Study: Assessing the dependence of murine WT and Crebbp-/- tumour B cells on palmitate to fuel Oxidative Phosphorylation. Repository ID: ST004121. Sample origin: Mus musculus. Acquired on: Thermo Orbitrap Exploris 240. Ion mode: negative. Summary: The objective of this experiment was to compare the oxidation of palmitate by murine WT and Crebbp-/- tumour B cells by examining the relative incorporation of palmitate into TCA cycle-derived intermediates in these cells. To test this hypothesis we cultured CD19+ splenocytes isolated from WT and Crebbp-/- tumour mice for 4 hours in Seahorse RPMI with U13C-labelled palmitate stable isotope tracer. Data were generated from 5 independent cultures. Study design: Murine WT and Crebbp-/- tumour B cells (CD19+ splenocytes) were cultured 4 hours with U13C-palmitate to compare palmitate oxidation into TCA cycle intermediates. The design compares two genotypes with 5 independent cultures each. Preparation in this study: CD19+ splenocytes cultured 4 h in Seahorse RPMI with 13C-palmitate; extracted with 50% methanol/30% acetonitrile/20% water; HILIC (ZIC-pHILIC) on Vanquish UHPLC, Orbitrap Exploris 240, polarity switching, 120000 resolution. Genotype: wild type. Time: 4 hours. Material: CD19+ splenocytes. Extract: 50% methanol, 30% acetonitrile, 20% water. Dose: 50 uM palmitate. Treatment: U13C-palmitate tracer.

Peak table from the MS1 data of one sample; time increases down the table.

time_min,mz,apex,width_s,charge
19.53,398.873,4.1e4,44,-
19.55,260.058,3.7e4,43,-
19.57,165.058,7.7e4,57,-
19.61,167.053,3.3e4,10,-
19.63,165.058,8.7e4,4,-
19.66,237.124,5.5e5,14,-
19.71,165.058,8.2e4,9,-
19.77,237.124,6.0e5,12,-
19.82,176.010,1.5e5,69,-
19.82,126.905,9.3e4,38,-
19.84,165.058,1.0e5,6,-
19.87,80.965,7.0e5,18,-
19.89,280.903,5.7e4,171,-
19.92,149.108,7.0e5,50,-
19.92,106.041,1.8e5,6,-
19.92,312.972,3.4e4,86,-
19.92,107.036,3.2e4,11,-
19.93,358.880,5.7e4,97,-
19.95,166.051,6.7e4,27,-
20.00,335.902,4.3e4,92,-
20.01,336.898,1.5e5,131,-
20.03,167.054,3.2e4,13,-
20.05,237.124,6.3e5,17,-
20.12,299.913,3.7e4,140,-
20.16,165.058,9.2e4,20,-
20.20,237.124,6.6e5,9,-
20.20,258.921,1.8e5,138,-
20.28,380.905,6.8e4,94,-
20.28,337.898,4.1e4,78,-
20.31,141.021,3.4e4,27,-
20.31,278.928,3.3e4,95,-
20.33,167.053,3.3e4,8,-
20.35,106.041,3.8e5,4,-
20.35,83.025,1.2e5,4,-
20.35,91.030,7.1e4,4,-
20.35,92.025,4.7e4,13,-
20.38,73.030,4.8e5,116,-
20.41,259.921,4.0e4,113,-
20.43,165.058,9.5e4,19,-
20.43,277.931,5.7e4,113,-
